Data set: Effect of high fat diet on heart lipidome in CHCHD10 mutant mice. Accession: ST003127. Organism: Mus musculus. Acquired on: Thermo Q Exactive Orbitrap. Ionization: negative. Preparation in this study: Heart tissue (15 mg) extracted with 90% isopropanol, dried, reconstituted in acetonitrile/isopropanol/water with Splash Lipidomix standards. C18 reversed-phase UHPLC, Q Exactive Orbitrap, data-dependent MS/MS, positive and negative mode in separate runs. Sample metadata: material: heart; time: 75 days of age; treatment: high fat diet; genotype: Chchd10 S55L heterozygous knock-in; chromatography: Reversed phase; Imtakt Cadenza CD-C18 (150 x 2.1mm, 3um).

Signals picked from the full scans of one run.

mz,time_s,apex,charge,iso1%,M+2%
862.686,1415,2.2e5,1,57,20
1433.028,1415,2.2e5,1,50,14
1080.858,1415,5.3e4,1,72,-
848.773,1416,9.3e4,1,61,-
339.200,1417,6.2e5,-,-,-
1459.047,1417,6.0e5,1,41,-
1484.057,1417,2.3e5,1,68,-
874.789,1417,9.3e4,1,64,-
927.949,1418,6.9e4,1,65,26
1461.065,1430,1.1e5,1,44,-
876.804,1434,9.7e4,1,69,24
902.820,1434,8.7e4,1,55,-
410.162,1444,9.5e4,-,-,-
424.178,1445,6.0e4,1,24,-
1418.075,1445,5.8e4,1,81,42
1486.165,1448,1.3e5,1,103,53
904.836,1450,8.6e4,1,66,24
930.851,1450,7.9e4,1,65,-
734.049,1452,6.3e4,-,-,-
733.050,1452,5.8e4,-,-,-
736.046,1453,7.0e4,-,-,-
723.480,1454,6.4e4,2,80,-
410.162,1464,9.4e4,-,-,-
396.147,1464,8.9e4,1,18,-
424.178,1464,6.4e4,1,17,-
958.883,1466,5.6e4,1,88,-
932.867,1468,7.1e4,1,68,27
1465.971,1471,3.1e5,1,36,-
271.055,1472,1.1e5,-,-,-
885.552,1474,1.3e5,1,55,-
257.820,1474,7.7e4,-,-,-
255.823,1474,7.5e4,-,-,-
735.045,1475,1.2e5,-,-,-
219.846,1476,5.3e4,-,-,-
410.163,1516,1.5e5,1,22,-
496.103,1517,1.1e5,-,-,-
396.147,1519,1.4e5,-,-,-
424.178,1522,9.6e4,-,-,-
494.107,1525,2.3e5,-,-,-
1190.065,1531,9.4e4,1,85,47
495.110,1531,6.1e4,-,-,-
492.110,1536,1.9e5,-,-,-
382.131,1538,5.5e4,-,-,-
1258.127,1553,2.7e5,1,90,50
1326.190,1576,1.1e5,1,106,53
393.173,1585,8.4e4,-,-,-
379.157,1606,8.7e4,-,-,-
407.188,1607,6.7e4,-,-,-
231.932,1639,1.9e5,-,-,-
299.920,1640,6.2e4,-,-,-
254.065,1641,1.0e5,-,-,-
387.115,1641,5.5e4,-,-,-
554.892,1643,6.7e4,-,-,-
663.849,1643,6.6e4,-,-,-
458.028,1643,6.6e4,-,-,-
527.873,1643,5.9e4,-,-,-
595.861,1643,5.9e4,-,-,-
731.836,1643,5.7e4,-,-,-
390.040,1643,5.6e4,-,-,-
605.890,1644,2.7e5,1,7,-
537.902,1644,2.6e5,1,8,-
673.878,1644,2.4e5,-,-,-
469.914,1644,1.9e5,-,-,-
741.865,1644,1.8e5,-,-,-
333.939,1644,1.5e5,-,-,-
646.858,1644,1.5e5,-,-,-
578.870,1644,1.5e5,-,-,-
401.926,1644,1.4e5,-,-,-
510.882,1644,1.2e5,-,-,-
782.833,1644,1.1e5,-,-,-
442.895,1644,8.7e4,-,-,-
435.895,1644,7.7e4,-,-,-
367.907,1644,7.7e4,-,-,-
622.880,1644,7.6e4,-,-,-
661.991,1644,7.5e4,-,-,-
306.920,1644,6.6e4,-,-,-
526.015,1644,6.4e4,-,-,-
594.003,1644,6.2e4,-,-,-
571.869,1644,6.1e4,-,-,-
729.979,1644,5.7e4,-,-,-
797.966,1644,5.7e4,-,-,-
639.857,1644,5.7e4,-,-,-
374.907,1644,5.5e4,-,-,-
724.874,1645,6.2e5,1,12,5
792.862,1645,4.7e5,1,12,5
860.849,1645,2.7e5,1,15,7
249.979,1645,2.1e5,-,-,-
928.838,1645,2.0e5,1,14,-
809.852,1645,1.6e5,-,-,-
714.845,1645,1.3e5,-,-,-
643.852,1645,1.2e5,-,-,-
439.889,1645,1.1e5,-,-,-
507.876,1645,1.1e5,-,-,-
996.825,1645,1.1e5,-,-,-
877.839,1645,1.1e5,-,-,-
503.882,1645,8.7e4,1,23,-
575.864,1645,8.5e4,-,-,-
1064.815,1645,8.3e4,-,-,-
711.840,1645,7.8e4,-,-,-
850.821,1645,7.5e4,-,-,-
706.941,1645,7.1e4,1,48,32
265.951,1645,6.8e4,-,-,-
918.810,1645,5.7e4,1,34,29
779.826,1645,5.4e4,-,-,-
893.814,1645,5.3e4,-,-,-
248.961,1646,6.4e5,1,5,-
604.873,1646,5.1e5,-,-,-
536.885,1646,4.4e5,-,-,-
740.848,1646,3.8e5,-,-,-
808.836,1646,2.8e5,-,-,-
235.926,1646,2.3e5,1,17,-
876.824,1646,2.0e5,-,-,-
944.812,1646,1.2e5,1,73,-
371.901,1646,1.0e5,-,-,-
689.851,1646,9.9e4,-,-,-
553.876,1646,9.4e4,-,-,-
1012.800,1646,8.3e4,1,58,-
825.826,1646,8.0e4,-,-,-
650.869,1646,7.5e4,-,-,-
757.838,1646,7.4e4,-,-,-
446.907,1646,6.3e4,-,-,-
1080.786,1646,6.0e4,1,71,-
672.861,1647,4.4e5,-,-,-
468.897,1647,2.5e5,1,7,7
400.910,1647,1.4e5,-,-,-
688.835,1647,1.2e5,-,-,-
756.822,1647,1.1e5,-,-,-
620.847,1647,1.1e5,-,-,-
514.894,1647,1.1e5,-,-,-
621.864,1647,1.1e5,-,-,-
332.923,1647,9.9e4,-,-,-
582.882,1647,9.8e4,-,-,-
824.810,1647,8.7e4,-,-,-
552.859,1647,8.5e4,-,-,-
378.919,1647,7.6e4,-,-,-
892.800,1647,6.9e4,-,-,-
960.787,1647,6.5e4,1,71,-
662.834,1647,5.9e4,-,-,-
396.892,1647,5.4e4,-,-,-
730.821,1647,5.3e4,-,-,-
698.874,1649,6.8e4,-,-,-
692.857,1649,6.3e4,-,-,-
834.849,1649,6.3e4,-,-,-
798.812,1649,6.2e4,-,-,-
766.861,1649,6.0e4,-,-,-
630.887,1649,5.5e4,-,-,-
934.790,1649,5.4e4,-,-,-
624.869,1650,6.9e4,-,-,-
866.801,1650,6.8e4,-,-,-
556.882,1650,5.9e4,-,-,-
526.870,1651,5.4e4,-,-,-
830.595,1652,2.8e5,1,57,-
802.563,1652,2.0e5,1,44,-
766.542,1652,1.8e5,1,44,14
832.609,1652,1.5e5,1,43,13
854.594,1652,1.5e5,1,61,27
742.542,1652,1.4e5,1,38,-
790.541,1652,1.1e5,1,54,-
828.578,1652,9.9e4,1,50,-
804.578,1652,9.1e4,1,46,-
878.595,1652,8.1e4,1,54,-
747.521,1652,7.6e4,1,69,-
746.516,1652,7.3e4,-,-,-
792.557,1652,6.9e4,1,48,26
764.526,1652,6.0e4,1,61,-
852.577,1652,5.5e4,-,-,-
762.510,1652,5.3e4,-,-,-
885.553,1654,3.0e5,1,51,27
231.932,1656,2.7e5,-,-,-
826.563,1656,1.6e5,1,52,-
850.563,1656,1.2e5,1,55,-
311.169,1656,1.1e5,-,-,-
592.531,1656,7.1e4,1,31,-
249.979,1656,5.7e4,-,-,-
598.518,1656,5.6e4,-,-,-
626.549,1656,5.5e4,-,-,-
325.185,1657,9.0e4,-,-,-
339.201,1657,6.2e4,-,-,-
354.062,1663,8.8e4,-,-,-
347.041,1671,6.6e4,1,11,-
242.944,1729,5.9e4,-,-,-
304.915,1735,2.4e5,-,-,-
